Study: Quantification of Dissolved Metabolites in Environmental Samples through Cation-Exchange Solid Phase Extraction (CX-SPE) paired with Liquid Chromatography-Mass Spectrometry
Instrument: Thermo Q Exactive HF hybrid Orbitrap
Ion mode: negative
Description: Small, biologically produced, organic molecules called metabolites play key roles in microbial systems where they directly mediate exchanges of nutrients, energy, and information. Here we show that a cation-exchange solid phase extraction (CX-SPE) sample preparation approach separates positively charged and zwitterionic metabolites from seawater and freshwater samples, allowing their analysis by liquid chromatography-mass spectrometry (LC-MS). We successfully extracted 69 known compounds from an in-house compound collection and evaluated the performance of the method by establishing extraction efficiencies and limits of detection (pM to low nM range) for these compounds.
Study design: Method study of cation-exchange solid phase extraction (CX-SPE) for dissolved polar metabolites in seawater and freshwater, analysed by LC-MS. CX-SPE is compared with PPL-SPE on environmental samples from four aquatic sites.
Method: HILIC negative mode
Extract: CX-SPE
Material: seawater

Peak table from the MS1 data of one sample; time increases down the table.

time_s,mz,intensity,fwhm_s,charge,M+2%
449,82.960,4.0e4,15,-,-
450,167.053,1.3e5,7,-,-
450,76.987,6.7e4,28,-,-
450,139.982,5.6e4,4,-,-
450,84.019,5.5e4,22,-,-
451,123.970,2.5e5,14,-,-
451,79.956,2.4e5,46,-,-
451,95.975,1.3e5,35,-,-
451,93.972,8.7e4,11,-,-
452,191.094,3.8e4,17,-,-
453,61.017,1.1e5,12,-,-
453,94.996,4.7e4,152,-,-
453,157.086,3.6e4,35,-,-
453,61.010,3.6e4,8,-,-
454,66.009,1.6e5,21,-,-
454,184.109,7.4e4,120,-,-
454,117.055,3.9e4,18,-,-
455,178.996,6.8e4,9,-,-
455,184.001,3.6e4,10,-,-
455,61.027,6.9e4,25,-,-
457,384.080,6.2e4,9,-,-
457,194.973,1.0e5,10,-,-
457,194.013,6.1e4,14,-,-
457,173.990,4.3e4,9,-,-
457,152.071,3.8e4,16,-,-
458,162.030,4.2e4,41,-,-
459,125.899,6.4e4,23,-,-
459,203.489,5.3e4,14,-,-
459,208.043,4.3e4,87,-,-
460,136.862,3.6e4,15,-,-
460,110.939,3.6e4,33,-,-
461,61.004,4.7e4,6,-,-
462,124.001,4.8e4,18,-,-
463,139.998,4.5e4,10,-,-
464,90.009,1.6e5,7,-,-
464,142.040,5.2e4,23,-,-
464,158.046,4.8e4,33,-,-
464,379.138,4.6e4,77,-,-
464,115.029,4.5e4,7,-,-
464,257.240,3.6e4,44,-,-
467,95.984,4.9e4,17,-,-
467,119.975,4.5e4,9,-,-
467,91.039,4.2e4,41,-,-
467,207.050,4.1e4,29,-,-
467,139.982,4.0e4,7,-,-
467,215.057,3.8e4,8,-,-
467,63.961,3.7e4,9,-,-
467,420.171,3.5e4,8,-,-
467,122.024,3.5e4,31,-,-
469,65.997,1.8e5,6,-,-
469,138.067,1.6e5,5,-,-
469,212.017,7.6e4,203,-,-
469,139.051,5.1e4,10,-,-
469,122.071,4.4e4,23,-,-
469,166.014,4.1e4,37,-,-
469,99.044,3.8e4,46,-,-
469,170.082,3.6e4,14,-,-
469,176.082,3.5e4,32,-,-
470,122.035,2.5e5,4,-,-
470,111.055,1.9e5,5,-,-
470,66.009,1.5e5,8,-,-
470,135.067,1.3e5,7,-,-
470,149.046,1.2e5,5,-,-
470,108.019,1.2e5,5,-,-
470,134.071,1.1e5,4,-,-
470,202.073,8.8e4,4,-,-
470,152.046,8.4e4,5,-,-
470,140.046,6.9e4,6,-,-
470,84.019,6.4e4,35,-,-
470,98.035,5.8e4,23,-,-
470,123.019,5.2e4,8,-,-
470,258.922,5.0e4,40,-,-
470,200.057,4.7e4,22,-,-
470,188.057,4.4e4,6,-,-
470,366.036,4.1e4,4,-,-
470,93.045,4.0e4,11,-,-
470,188.093,3.9e4,30,-,-
470,152.035,3.6e4,8,-,-
471,114.935,2.3e5,11,-,-
471,61.010,4.2e4,15,-,-
472,79.956,2.3e5,7,-,-
472,139.965,2.1e5,11,-,-
472,82.960,3.8e4,21,-,-
473,102.019,3.7e4,17,-,-
473,203.093,5.3e4,31,-,-
473,237.090,4.7e4,15,-,-
473,158.072,4.6e4,26,-,-
473,392.997,3.6e4,191,-,-
474,124.051,1.8e5,16,-,-
474,121.040,1.0e5,5,-,-
474,61.027,6.5e4,17,-,-
474,119.946,4.0e4,35,-,-
474,126.904,3.8e4,74,-,-
475,143.107,1.4e5,205,-,-
475,141.001,1.2e5,64,-,-
475,200.986,7.2e4,22,-,-
477,167.053,1.6e5,34,-,-
478,117.018,6.3e4,14,-,-
479,90.009,1.7e5,7,-,-
479,93.008,1.3e5,11,-,-
479,117.045,4.7e4,7,-,-
481,61.002,1.5e5,6,-,-
481,471.944,5.0e4,23,-,-
481,259.937,3.8e4,8,-,-
481,113.023,3.8e4,15,-,-
482,76.987,8.1e4,7,-,-
482,138.030,5.3e4,13,-,-
482,237.090,4.3e4,13,-,-
482,107.037,4.2e4,9,-,-
482,155.045,3.9e4,15,-,-
484,93.045,1.3e5,12,-,-
484,212.134,6.6e4,10,-,-
485,61.036,4.6e4,9,-,-
487,137.035,2.1e5,15,-,-
488,168.058,1.6e5,213,-,-
488,201.113,1.0e5,39,-,-
488,61.027,8.0e4,26,-,-
489,212.132,7.3e4,68,-,-
489,178.054,5.0e4,48,-,-
489,190.002,4.7e4,18,-,-
489,94.996,4.6e4,31,-,-
489,139.975,4.4e4,33,-,-
489,170.101,4.2e4,29,-,-
489,257.090,3.9e4,5,-,-
489,421.170,3.6e4,25,-,-
489,188.057,3.6e4,14,-,-
490,471.944,4.0e4,21,-,-
491,167.053,1.2e5,7,-,-
491,124.001,3.9e4,27,-,-
491,182.825,5.6e4,7,-,-
491,255.882,5.0e4,9,-,-
491,166.014,4.6e4,96,-,-
491,176.817,4.1e4,9,-,-
491,233.155,3.7e4,8,-,-
492,330.862,1.5e5,8,1,99
492,292.005,9.1e4,8,-,-
492,301.889,6.8e4,8,-,-
492,117.091,6.7e4,163,-,-
492,163.896,6.6e4,10,-,-
492,165.894,6.2e4,9,-,-
492,178.815,4.9e4,13,-,-
492,180.827,3.9e4,4,-,-
492,126.030,3.6e4,14,-,-
493,303.887,6.1e4,11,-,-
493,253.884,4.3e4,8,-,-
493,169.849,3.6e4,6,-,-
494,290.007,8.0e4,8,-,-
494,238.128,4.0e4,25,-,-
495,152.035,4.2e4,44,-,-
495,200.173,3.7e4,18,-,-
497,310.130,5.0e4,37,-,-
500,116.071,6.4e4,13,-,-
501,122.035,2.0e5,6,-,-
501,107.037,4.7e4,13,-,-
501,108.995,4.3e4,14,-,-
501,95.984,4.3e4,10,-,-
504,114.935,2.2e5,89,-,-
504,243.088,6.4e4,64,-,-
506,229.072,5.2e4,12,-,-
506,215.068,4.0e4,21,-,-
509,124.121,1.9e5,9,-,-
509,123.901,1.3e5,91,-,-
509,227.093,1.0e5,77,-,-
509,76.987,1.0e5,8,-,-
509,69.008,9.9e4,10,-,-
509,123.067,5.5e4,19,-,-
510,152.002,2.6e5,9,-,-
510,136.958,4.1e4,14,-,-
511,146.072,2.9e5,7,-,-
511,162.067,2.8e5,7,-,-
511,177.078,2.7e5,8,-,-
511,225.089,2.4e5,7,-,-
511,199.007,2.4e5,5,-,-
511,202.073,2.4e5,7,-,-
511,149.046,2.4e5,7,-,-
511,185.083,2.3e5,6,-,-
511,95.024,2.2e5,15,-,-
511,201.078,2.2e5,7,-,-
511,160.062,2.1e5,7,-,-
511,216.089,2.1e5,7,-,-
511,108.056,2.1e5,8,-,-
511,187.062,2.1e5,9,-,-
511,184.062,2.0e5,9,-,-
511,178.062,2.0e5,6,-,-
511,156.996,1.9e5,7,-,-
511,119.024,1.9e5,7,-,-
511,161.046,1.8e5,7,-,-
511,174.067,1.8e5,6,-,-
511,93.008,1.7e5,8,-,-
511,135.056,1.7e5,6,-,-
511,160.051,1.7e5,7,-,-
511,174.078,1.6e5,7,-,-
511,158.072,1.6e5,4,-,-
511,210.078,1.5e5,7,-,-
511,191.094,1.5e5,6,-,-
511,173.046,1.5e5,10,-,-
511,163.098,1.5e5,7,-,-
511,167.053,1.5e5,25,-,-
511,254.116,1.5e5,9,-,-
511,183.067,1.4e5,6,-,-
